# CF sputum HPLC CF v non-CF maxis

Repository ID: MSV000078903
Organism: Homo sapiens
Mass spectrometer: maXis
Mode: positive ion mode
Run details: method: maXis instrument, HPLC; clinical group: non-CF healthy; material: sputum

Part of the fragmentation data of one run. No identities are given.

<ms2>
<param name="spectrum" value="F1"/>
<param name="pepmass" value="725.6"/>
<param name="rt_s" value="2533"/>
<mz_values>57.1 86.1 121.0 147.0 159.0 164.0 165.0 184.1 206.1 227.0 281.3 337.3 339.3 362.9 374.2 442.2 452.2 520.5 542.5 543.5 562.5 666.5 667.5 668.5 681.5 682.5 708.7 725.6</mz_values>
<intensity_values>94 77 112 210 126 300 73 178 87 311 73 73 175 140 77 73 73 105 884 265 84 999 388 115 126 77 94 573</intensity_values>
</ms2>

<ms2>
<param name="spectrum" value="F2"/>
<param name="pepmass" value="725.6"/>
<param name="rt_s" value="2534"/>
<mz_values>121.0 146.0 147.0 164.0 165.1 184.1 226.9 247.2 280.3 335.3 337.3 339.3 362.9 430.9 441.2 542.5 542.6 543.5 544.5 561.5 638.4 666.5 667.5 668.5 681.5 681.6 723.2 725.6</mz_values>
<intensity_values>65 83 186 366 73 183 248 57 65 62 57 143 124 70 59 574 59 162 70 121 65 999 312 57 113 70 73 614</intensity_values>
</ms2>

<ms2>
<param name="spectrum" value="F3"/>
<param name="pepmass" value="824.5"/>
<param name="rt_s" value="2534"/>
<mz_values>147.0 159.0 165.0 184.1 226.9 229.0 294.9 353.1 362.9 430.9 469.4 478.3 483.2 500.3 551.5 573.5 574.5 687.5 697.5 698.5 756.5 757.5 758.6 759.6 820.6 824.6</mz_values>
<intensity_values>180 76 80 253 205 88 136 76 68 64 52 64 88 100 76 120 60 80 60 68 999 578 173 92 68 64</intensity_values>
</ms2>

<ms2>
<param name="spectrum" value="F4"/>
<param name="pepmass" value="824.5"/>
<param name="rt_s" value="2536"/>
<mz_values>147.0 159.0 184.1 216.9 340.0 362.9 375.3 420.9 430.9 469.9 470.9 500.3 535.3 551.5 566.9 573.5 574.5 589.5 610.9 697.5 698.5 702.9 725.6 756.6 757.6 758.6 759.6</mz_values>
<intensity_values>100 142 58 64 58 42 70 70 85 103 76 51 61 54 45 97 64 58 58 242 121 58 58 999 448 51 118</intensity_values>
</ms2>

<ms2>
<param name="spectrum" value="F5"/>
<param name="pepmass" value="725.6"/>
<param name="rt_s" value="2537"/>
<mz_values>115.4 121.0 146.0 147.0 155.2 164.0 184.0 184.1 227.0 287.3 292.3 339.3 390.3 397.3 459.2 542.5 543.5 544.5 561.5 666.5 667.5 668.5 669.5 681.5 682.5 686.4 697.5 725.6</mz_values>
<intensity_values>60 118 115 216 66 300 69 92 144 75 66 118 63 66 66 481 279 63 164 999 449 242 89 210 63 95 81 570</intensity_values>
</ms2>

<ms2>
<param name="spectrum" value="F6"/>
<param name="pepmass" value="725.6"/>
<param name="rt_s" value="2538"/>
<mz_values>121.1 146.0 147.0 164.0 184.1 185.1 227.0 265.2 280.3 316.1 317.3 339.3 359.3 362.9 386.2 423.2 430.9 511.9 542.5 543.5 544.5 561.5 665.5 666.5 667.5 682.5 683.5 725.6</mz_values>
<intensity_values>71 75 253 373 140 75 114 78 94 81 78 165 78 107 81 97 88 78 675 188 107 78 75 999 493 110 97 441</intensity_values>
</ms2>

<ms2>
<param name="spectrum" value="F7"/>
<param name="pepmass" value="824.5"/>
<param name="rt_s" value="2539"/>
<mz_values>135.0 184.1 185.1 227.0 266.0 271.1 284.9 305.1 307.1 338.9 354.9 362.9 430.9 441.2 478.3 481.2 487.3 566.9 570.9 573.5 574.5 654.9 697.5 698.5 755.5 756.6 757.6 758.5</mz_values>
<intensity_values>91 166 83 218 75 83 79 107 87 75 99 202 127 83 75 75 91 87 79 127 79 79 151 174 91 999 281 147</intensity_values>
</ms2>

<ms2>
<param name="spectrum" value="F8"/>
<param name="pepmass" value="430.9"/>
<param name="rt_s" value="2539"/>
<mz_values>91.0 142.9 159.0 165.1 166.1 177.0 177.1 177.1 201.1 227.0 297.3 364.3 384.2 401.3 429.3</mz_values>
<intensity_values>185 93 999 55 76 89 65 65 79 312 141 65 69 72 96</intensity_values>
</ms2>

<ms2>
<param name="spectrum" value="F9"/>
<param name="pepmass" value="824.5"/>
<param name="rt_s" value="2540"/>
<mz_values>147.0 157.6 166.0 184.1 226.9 242.9 337.0 337.3 353.3 362.9 393.3 430.9 441.2 488.9 534.3 573.5 697.5 698.5 725.6 726.6 755.9 756.6 757.6 758.6 760.6 820.6 824.5</mz_values>
<intensity_values>156 60 60 115 130 86 73 73 60 99 76 83 64 60 60 102 188 73 86 45 64 999 554 121 73 45 99</intensity_values>
</ms2>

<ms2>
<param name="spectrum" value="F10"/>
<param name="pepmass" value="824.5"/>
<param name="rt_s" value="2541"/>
<mz_values>147.0 153.0 159.0 184.1 226.9 228.0 362.9 423.2 430.4 430.9 478.3 483.0 498.9 573.5 637.9 697.5 698.5 703.0 725.6 726.6 754.5 756.5 757.5 758.6 759.6 764.5 824.5 824.7</mz_values>
<intensity_values>108 66 56 76 256 59 76 66 89 53 53 76 59 56 66 237 118 69 131 62 99 999 644 158 56 69 89 62</intensity_values>
</ms2>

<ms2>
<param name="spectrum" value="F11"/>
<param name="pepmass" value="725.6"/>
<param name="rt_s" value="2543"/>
<mz_values>121.0 144.6 147.0 164.0 184.1 185.1 205.2 227.0 265.3 279.3 339.3 362.9 379.2 390.3 430.9 441.2 442.2 511.4 520.5 542.5 543.5 666.5 667.5 668.5 681.5 682.5 685.4 725.5</mz_values>
<intensity_values>87 94 256 452 460 110 94 338 87 157 181 142 90 98 122 118 197 94 110 979 248 999 405 126 173 138 90 680</intensity_values>
</ms2>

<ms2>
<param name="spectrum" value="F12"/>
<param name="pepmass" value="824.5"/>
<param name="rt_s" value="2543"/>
<mz_values>130.0 147.0 184.1 186.1 198.0 226.9 242.9 361.3 362.9 420.9 430.9 551.5 573.5 697.5 698.5 699.5 725.6 756.5 757.6 758.6 759.6 822.5</mz_values>
<intensity_values>70 122 152 104 70 59 67 70 111 92 81 81 130 133 218 48 89 999 492 240 52 67</intensity_values>
</ms2>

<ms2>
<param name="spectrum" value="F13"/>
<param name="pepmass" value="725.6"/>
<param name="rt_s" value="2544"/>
<mz_values>116.1 121.0 123.1 147.0 155.1 164.0 177.6 184.1 216.9 227.0 265.3 279.3 306.3 337.3 339.3 352.9 386.2 430.9 459.2 492.4 542.5 543.5 545.5 666.5 667.5 681.5 682.5 725.6</mz_values>
<intensity_values>61 92 61 258 67 341 58 94 58 216 58 114 64 67 122 64 72 58 61 58 624 350 69 999 344 83 105 447</intensity_values>
</ms2>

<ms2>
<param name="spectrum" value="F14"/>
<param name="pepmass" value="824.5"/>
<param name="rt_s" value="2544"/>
<mz_values>94.4 147.0 184.1 226.9 229.0 352.9 362.9 376.3 430.9 470.4 498.9 498.9 551.5 552.2 573.5 574.5 574.5 666.5 697.5 698.5 699.4 725.6 727.6 756.5 756.8 757.6 758.5 759.5</mz_values>
<intensity_values>70 85 137 115 78 74 81 74 185 92 118 59 63 78 104 59 78 63 126 118 70 78 70 999 81 444 92 89</intensity_values>
</ms2>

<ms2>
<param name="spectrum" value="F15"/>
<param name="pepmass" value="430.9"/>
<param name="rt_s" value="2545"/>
<mz_values>64.4 80.2 90.1 91.0 138.1 159.0 164.1 173.1 177.1 227.0 311.3 387.8 389.2 428.3 429.3</mz_values>
<intensity_values>62 69 75 121 85 999 69 72 69 124 78 65 78 42 186</intensity_values>
</ms2>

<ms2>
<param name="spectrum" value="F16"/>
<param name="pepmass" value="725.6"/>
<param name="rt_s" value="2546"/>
<mz_values>121.1 130.1 146.0 147.0 152.1 159.0 164.0 182.0 184.1 226.9 266.0 279.3 324.2 362.9 383.2 430.9 441.2 459.4 496.3 542.5 543.5 544.5 666.5 667.5 668.5 669.5 681.5 725.6</mz_values>
<intensity_values>139 85 211 170 82 126 258 112 197 309 105 133 71 112 71 133 71 75 78 731 262 88 999 428 126 75 200 534</intensity_values>
</ms2>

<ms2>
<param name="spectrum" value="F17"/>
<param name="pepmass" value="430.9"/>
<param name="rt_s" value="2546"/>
<mz_values>46.8 91.0 159.0 160.0 165.1 167.1 226.9 227.0 309.3 311.3 429.3 431.3</mz_values>
<intensity_values>101 165 999 75 56 71 165 71 71 154 165 53</intensity_values>
</ms2>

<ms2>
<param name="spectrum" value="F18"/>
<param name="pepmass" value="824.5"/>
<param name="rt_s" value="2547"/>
<mz_values>147.0 184.1 185.1 227.0 228.0 362.9 381.1 430.9 490.0 542.5 573.5 574.3 574.5 697.5 697.7 698.5 698.5 699.5 707.5 707.6 725.6 726.6 756.5 757.6 758.5 759.5 780.6 822.6</mz_values>
<intensity_values>65 85 92 277 73 81 77 169 104 96 88 73 100 165 73 123 73 100 104 77 73 123 999 430 230 69 73 69</intensity_values>
</ms2>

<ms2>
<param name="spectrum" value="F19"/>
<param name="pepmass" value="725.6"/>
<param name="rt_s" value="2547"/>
<mz_values>63.2 113.4 132.5 147.0 159.0 164.0 164.0 177.0 182.0 184.1 219.2 227.0 263.2 265.3 339.3 386.2 398.3 541.4 542.5 543.5 584.5 666.5 667.5 668.5 681.5 685.4 725.4 725.6</mz_values>
<intensity_values>72 76 72 292 270 202 87 83 141 151 130 415 83 87 115 76 76 94 725 144 76 999 538 296 108 188 76 667</intensity_values>
</ms2>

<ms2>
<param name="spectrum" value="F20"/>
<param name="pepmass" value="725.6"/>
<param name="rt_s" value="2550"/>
<mz_values>87.1 100.7 121.0 147.0 159.0 164.0 165.0 184.1 205.1 227.0 269.2 299.3 338.3 339.3 362.9 423.2 441.2 542.5 543.5 545.5 562.5 583.5 666.4 666.5 667.5 668.5 681.5 725.6</mz_values>
<intensity_values>71 81 126 182 114 318 68 237 71 110 75 81 71 146 97 71 110 541 156 101 107 71 71 999 402 91 88 594</intensity_values>
</ms2>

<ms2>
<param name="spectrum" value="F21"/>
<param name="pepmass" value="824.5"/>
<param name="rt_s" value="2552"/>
<mz_values>147.0 148.0 159.0 174.9 184.1 226.9 271.0 271.2 287.2 294.9 331.2 380.9 387.2 391.9 409.1 413.0 430.9 469.4 500.3 573.5 605.9 689.2 697.5 756.5 757.6 758.6 759.6 824.6</mz_values>
<intensity_values>174 83 79 79 67 194 75 79 79 79 91 79 75 75 75 75 83 63 75 59 83 83 75 999 396 190 127 67</intensity_values>
</ms2>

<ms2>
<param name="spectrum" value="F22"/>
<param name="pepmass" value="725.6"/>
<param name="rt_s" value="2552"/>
<mz_values>97.1 113.1 136.1 146.0 147.0 164.0 184.1 227.0 311.3 335.3 339.3 341.3 354.9 391.2 401.9 430.9 449.3 470.9 542.5 543.5 607.4 657.4 666.5 667.5 668.5 681.5 682.5 725.6</mz_values>
<intensity_values>63 75 72 72 206 400 128 388 63 63 89 69 60 72 72 75 63 69 519 197 69 66 999 453 227 161 89 456</intensity_values>
</ms2>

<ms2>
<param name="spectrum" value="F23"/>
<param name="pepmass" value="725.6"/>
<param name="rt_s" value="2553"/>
<mz_values>104.1 121.1 146.4 147.0 164.0 164.1 184.1 226.9 247.2 265.3 279.2 287.3 339.3 362.9 398.2 430.9 540.5 542.5 543.5 561.5 562.5 666.5 667.5 668.5 669.5 681.5 683.5 725.5</mz_values>
<intensity_values>77 102 80 315 509 80 128 519 91 80 80 84 106 161 91 165 102 516 494 88 128 999 549 132 77 234 91 443</intensity_values>
</ms2>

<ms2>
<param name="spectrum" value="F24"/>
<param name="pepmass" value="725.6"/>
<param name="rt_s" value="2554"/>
<mz_values>115.3 137.1 140.3 146.0 147.0 159.0 163.0 164.0 165.0 226.9 228.0 229.2 247.2 339.3 362.9 393.3 498.9 542.5 543.5 666.5 667.5 668.5 669.5 681.5 682.5 683.5 685.4 725.6</mz_values>
<intensity_values>94 77 73 73 206 101 91 388 94 280 80 77 80 150 175 77 101 674 356 999 514 224 105 77 150 77 101 713</intensity_values>
</ms2>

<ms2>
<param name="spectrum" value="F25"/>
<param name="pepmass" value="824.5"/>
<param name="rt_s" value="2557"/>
<mz_values>116.6 147.0 184.1 226.9 355.9 430.9 441.3 446.9 497.3 551.5 573.5 574.5 575.5 666.5 697.5 698.5 699.5 712.6 754.5 756.5 757.6 758.6 760.6 761.6 782.6 822.5 824.5</mz_values>
<intensity_values>79 267 144 51 65 65 65 65 79 48 113 44 82 99 68 154 103 68 68 999 581 175 72 75 55 82 51</intensity_values>
</ms2>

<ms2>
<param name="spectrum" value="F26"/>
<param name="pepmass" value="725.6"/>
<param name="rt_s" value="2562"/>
<mz_values>100.5 121.0 146.0 147.0 159.0 164.0 165.0 184.1 226.9 250.2 271.2 279.3 362.3 362.9 389.3 391.3 542.5 543.5 544.5 592.5 665.4 666.5 667.5 668.5 681.5 682.5 683.5 725.6</mz_values>
<intensity_values>73 128 103 245 57 242 54 93 161 57 63 101 65 68 57 101 582 150 112 63 60 999 346 142 76 120 65 566</intensity_values>
</ms2>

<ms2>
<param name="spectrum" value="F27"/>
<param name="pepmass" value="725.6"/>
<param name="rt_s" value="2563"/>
<mz_values>104.1 107.1 130.0 146.0 147.0 164.0 184.1 226.9 279.3 324.1 337.3 339.3 362.9 503.5 542.5 543.3 543.5 561.3 561.5 583.5 666.5 667.5 668.5 681.5 721.5 722.5 723.5 725.5</mz_values>
<intensity_values>78 75 89 75 184 368 184 181 85 85 89 160 181 82 713 89 222 78 99 106 999 406 89 188 143 109 266 385</intensity_values>
</ms2>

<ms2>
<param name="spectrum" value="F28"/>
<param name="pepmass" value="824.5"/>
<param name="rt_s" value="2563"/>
<mz_values>147.0 159.0 184.1 213.6 226.9 266.0 295.9 342.3 362.9 420.9 430.9 498.9 501.3 515.0 573.5 573.5 574.5 665.6 697.5 698.5 700.5 726.5 756.5 757.4 757.6 758.5 759.6 782.6</mz_values>
<intensity_values>220 76 87 87 140 79 76 76 76 178 110 72 79 79 72 72 79 79 231 91 76 72 999 79 363 208 140 76</intensity_values>
</ms2>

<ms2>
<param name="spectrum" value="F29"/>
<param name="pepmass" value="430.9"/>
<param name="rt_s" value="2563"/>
<mz_values>91.0 142.1 146.4 146.4 151.1 159.0 160.0 161.0 226.9 228.0 249.2 311.3 429.3</mz_values>
<intensity_values>200 72 72 57 57 999 54 60 120 78 63 120 102</intensity_values>
</ms2>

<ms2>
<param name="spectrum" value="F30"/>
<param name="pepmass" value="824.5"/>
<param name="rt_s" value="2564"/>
<mz_values>82.1 147.0 159.0 165.0 179.1 184.1 206.2 221.2 226.9 250.2 266.2 294.9 407.3 420.9 430.9 440.3 457.3 551.5 566.9 573.5 574.5 689.5 697.5 698.5 756.5 757.1 757.6 758.6</mz_values>
<intensity_values>70 116 40 62 54 95 84 97 78 59 81 67 51 49 40 51 51 73 46 51 40 59 95 146 999 73 235 97</intensity_values>
</ms2>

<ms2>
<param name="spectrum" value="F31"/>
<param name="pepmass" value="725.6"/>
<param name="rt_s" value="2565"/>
<mz_values>121.0 147.0 149.1 164.0 184.1 226.9 265.3 279.3 306.3 339.3 341.9 362.9 386.3 441.2 542.5 543.5 544.5 561.5 666.5 667.5 668.5 681.5 683.5 697.5 721.5 722.5 723.5 725.5</mz_values>
<intensity_values>111 196 82 104 130 212 89 104 79 139 79 98 85 92 613 171 98 117 999 443 111 136 158 95 313 95 98 471</intensity_values>
</ms2>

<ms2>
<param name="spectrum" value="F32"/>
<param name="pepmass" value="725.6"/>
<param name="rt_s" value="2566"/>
<mz_values>49.7 121.0 133.1 135.1 139.0 147.0 159.0 163.7 164.0 184.1 226.9 339.3 362.9 363.3 390.3 500.3 542.5 543.5 544.5 551.5 580.5 666.5 667.5 682.5 721.5 722.5 723.5 725.5</mz_values>
<intensity_values>79 147 82 79 86 97 107 86 476 140 179 118 122 100 115 86 505 82 79 79 79 999 483 100 175 483 104 433</intensity_values>
</ms2>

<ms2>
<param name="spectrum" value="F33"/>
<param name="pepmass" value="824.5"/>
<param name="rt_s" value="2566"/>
<mz_values>147.0 159.0 184.1 185.1 221.2 227.0 242.9 250.2 362.9 430.9 441.3 457.3 458.3 500.3 573.5 574.5 667.5 697.5 698.5 725.6 756.5 757.5 757.7 758.6 759.6 821.5</mz_values>
<intensity_values>290 98 71 78 188 212 74 153 98 94 74 74 78 86 86 55 59 466 110 63 999 592 67 129 157 59</intensity_values>
</ms2>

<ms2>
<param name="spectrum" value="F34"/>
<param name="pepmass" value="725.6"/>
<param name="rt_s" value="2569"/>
<mz_values>121.0 146.0 147.0 159.0 164.0 184.1 227.0 296.2 339.3 340.3 400.2 420.9 430.9 520.5 542.5 543.5 561.5 666.5 666.8 667.5 668.5 681.5 682.5 686.4 721.5 721.6 722.5 725.6</mz_values>
<intensity_values>135 115 398 119 326 111 314 111 100 92 119 103 92 111 569 394 103 999 92 442 119 139 127 103 159 127 187 521</intensity_values>
</ms2>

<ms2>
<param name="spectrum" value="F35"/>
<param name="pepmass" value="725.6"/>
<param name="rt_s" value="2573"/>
<mz_values>49.4 77.5 79.0 104.1 121.1 125.1 147.0 164.0 184.1 226.9 339.3 362.9 441.2 542.5 543.5 563.4 573.5 583.5 664.5 666.5 667.5 668.5 681.5 682.5 721.6 722.5 723.5 725.6</mz_values>
<intensity_values>54 56 69 64 59 64 130 398 140 135 66 79 56 288 66 61 56 59 56 999 235 74 97 66 59 150 66 380</intensity_values>
</ms2>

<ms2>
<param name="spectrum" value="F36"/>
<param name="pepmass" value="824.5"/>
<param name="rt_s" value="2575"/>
<mz_values>147.0 159.0 184.1 227.0 242.9 284.9 286.2 294.9 295.9 339.3 362.3 362.9 430.9 554.4 573.5 697.5 697.5 698.5 699.5 756.3 756.6 757.0 757.6 758.5 758.6 821.6 821.6 822.7</mz_values>
<intensity_values>161 125 168 96 71 71 78 139 68 78 78 96 100 71 121 118 96 71 93 86 999 89 346 114 164 71 75 71</intensity_values>
</ms2>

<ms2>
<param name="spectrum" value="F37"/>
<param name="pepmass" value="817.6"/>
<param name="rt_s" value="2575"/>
<mz_values>147.0 164.0 168.0 184.1 227.0 228.0 266.0 362.9 373.0 378.9 409.1 430.9 469.9 498.9 507.2 545.2 566.9 667.5 702.9 725.6 746.5 756.5 760.5 814.5 817.5 817.6</mz_values>
<intensity_values>164 80 105 173 219 72 55 177 89 93 105 177 80 84 80 84 55 63 67 72 76 55 110 80 59 999</intensity_values>
</ms2>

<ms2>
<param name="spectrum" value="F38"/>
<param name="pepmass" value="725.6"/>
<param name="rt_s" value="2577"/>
<mz_values>109.1 121.0 147.0 159.0 164.0 184.1 219.2 227.0 279.3 284.3 311.3 339.3 340.3 362.9 441.2 542.5 543.5 545.5 561.5 664.5 666.5 667.5 668.3 668.5 681.5 685.4 723.5 725.6</mz_values>
<intensity_values>74 142 189 182 388 132 78 388 98 81 74 98 95 98 169 716 203 74 88 111 999 307 95 155 118 105 84 543</intensity_values>
</ms2>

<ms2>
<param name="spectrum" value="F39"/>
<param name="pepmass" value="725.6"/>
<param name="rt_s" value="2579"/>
<mz_values>95.1 146.0 147.0 159.0 164.0 165.0 184.1 221.2 227.0 239.2 279.3 319.0 339.3 347.3 362.9 386.2 430.9 442.2 542.5 543.5 561.5 666.5 667.5 668.5 681.5 682.5 699.6 725.5</mz_values>
<intensity_values>79 108 428 219 334 86 137 90 277 90 93 86 140 83 223 86 111 83 370 205 101 999 320 133 119 119 83 485</intensity_values>
</ms2>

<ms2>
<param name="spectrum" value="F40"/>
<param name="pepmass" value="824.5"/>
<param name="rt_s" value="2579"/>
<mz_values>147.0 177.5 184.1 185.1 216.9 227.0 362.9 366.9 393.3 424.2 430.9 457.0 500.3 537.0 553.5 573.5 575.5 697.5 697.8 698.5 699.5 756.5 756.9 757.6 758.6 759.6 759.6 821.6</mz_values>
<intensity_values>301 83 202 95 83 174 166 87 83 79 83 75 75 83 83 131 83 210 79 194 67 999 67 555 131 83 67 75</intensity_values>
</ms2>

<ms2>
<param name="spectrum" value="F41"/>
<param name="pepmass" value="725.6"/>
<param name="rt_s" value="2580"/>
<mz_values>121.0 147.0 159.0 164.0 184.1 226.9 294.9 311.3 337.3 339.3 340.3 362.9 393.3 398.3 409.1 430.9 520.5 542.5 543.5 666.5 666.7 667.5 668.5 669.5 681.5 682.5 685.4 725.6</mz_values>
<intensity_values>216 180 112 516 141 379 119 105 87 249 101 170 83 144 83 159 141 599 267 999 97 155 155 105 97 101 101 602</intensity_values>
</ms2>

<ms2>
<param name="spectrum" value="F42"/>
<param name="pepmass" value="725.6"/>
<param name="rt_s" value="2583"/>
<mz_values>104.1 121.0 121.1 141.2 146.0 147.0 159.0 164.0 184.1 227.0 227.9 279.3 337.3 339.3 362.9 386.2 397.3 542.5 543.5 561.5 666.5 667.5 668.5 669.5 681.5 682.5 697.5 725.5</mz_values>
<intensity_values>90 87 94 87 108 195 148 422 209 501 94 141 137 137 195 105 119 681 263 101 999 552 137 119 126 296 90 919</intensity_values>
</ms2>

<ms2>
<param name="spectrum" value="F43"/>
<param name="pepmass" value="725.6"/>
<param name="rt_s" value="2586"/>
<mz_values>68.4 108.1 121.0 147.0 159.0 161.4 164.0 181.1 184.1 226.9 266.0 278.0 280.3 339.3 340.3 352.9 362.9 441.2 542.5 543.5 561.5 666.5 667.5 668.5 681.5 682.5 683.5 725.6</mz_values>
<intensity_values>78 75 252 228 116 92 293 72 290 307 72 123 92 164 89 116 75 136 389 106 126 999 504 102 188 102 92 290</intensity_values>
</ms2>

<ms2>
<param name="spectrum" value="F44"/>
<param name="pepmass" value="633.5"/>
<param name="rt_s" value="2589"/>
<mz_values>66.4 158.2 159.0 160.0 207.1 226.4 226.5 226.9 227.0 228.0 229.0 294.9 362.9 430.9 469.0 628.4 633.5</mz_values>
<intensity_values>34 30 245 36 39 32 30 999 34 106 43 43 192 42 32 30 533</intensity_values>
</ms2>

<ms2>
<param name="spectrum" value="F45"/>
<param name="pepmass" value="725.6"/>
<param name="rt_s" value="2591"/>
<mz_values>108.1 146.0 147.0 159.0 164.0 177.0 226.9 279.3 293.2 339.3 390.3 397.3 430.9 438.3 459.2 542.4 542.5 543.5 544.5 561.5 666.5 667.5 668.5 681.5 682.5 685.4 725.5 725.6</mz_values>
<intensity_values>94 109 206 70 354 67 242 124 70 224 70 76 85 70 121 79 312 179 94 103 999 333 79 139 94 109 530 97</intensity_values>
</ms2>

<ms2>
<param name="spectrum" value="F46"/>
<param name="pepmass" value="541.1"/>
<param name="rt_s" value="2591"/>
<mz_values>130.0 133.0 134.0 159.0 171.1 179.1 266.0 301.1 446.9 510.0 538.3 539.3 541.1</mz_values>
<intensity_values>31 35 31 55 40 37 32 40 32 35 32 34 999</intensity_values>
</ms2>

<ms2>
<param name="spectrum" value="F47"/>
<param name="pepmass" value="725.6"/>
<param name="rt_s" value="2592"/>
<mz_values>95.1 121.0 146.0 147.0 159.0 159.1 164.0 184.1 226.9 279.3 301.2 308.3 335.2 339.3 339.3 390.3 441.2 540.5 542.5 543.5 561.5 583.5 666.5 667.5 668.5 669.5 681.5 725.5</mz_values>
<intensity_values>105 96 155 238 105 96 389 130 205 146 96 96 171 305 92 121 100 113 456 293 159 130 999 439 138 96 134 940</intensity_values>
</ms2>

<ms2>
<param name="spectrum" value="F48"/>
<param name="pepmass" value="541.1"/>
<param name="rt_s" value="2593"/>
<mz_values>130.0 135.0 159.0 164.1 198.0 226.9 230.1 243.9 339.3 483.8 484.3 511.3 511.4 539.4 541.1 541.4</mz_values>
<intensity_values>65 36 30 30 20 35 32 35 29 29 29 29 36 26 999 41</intensity_values>
</ms2>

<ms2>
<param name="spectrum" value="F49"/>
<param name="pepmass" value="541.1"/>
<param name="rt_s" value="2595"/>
<mz_values>221.2 251.1 272.0 278.8 301.1 386.2 541.0 541.1 541.3</mz_values>
<intensity_values>47 26 28 25 25 26 27 999 25</intensity_values>
</ms2>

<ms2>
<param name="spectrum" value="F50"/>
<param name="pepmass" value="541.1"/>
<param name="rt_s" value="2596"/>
<mz_values>98.6 130.0 132.0 147.0 151.1 159.0 201.0 203.0 226.9 236.1 242.6 275.2 301.1 333.2 378.3 417.0 541.1 541.2</mz_values>
<intensity_values>26 55 25 25 30 20 25 29 47 25 38 29 20 25 38 25 999 28</intensity_values>
</ms2>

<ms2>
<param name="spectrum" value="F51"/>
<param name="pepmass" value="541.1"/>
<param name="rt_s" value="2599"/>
<mz_values>62.5 137.1 149.0 151.0 159.0 214.9 226.9 242.9 250.2 266.0 273.0 418.2 478.3 538.9 541.0 541.1 541.3</mz_values>
<intensity_values>26 24 21 20 19 20 42 19 18 23 22 20 21 22 20 999 21</intensity_values>
</ms2>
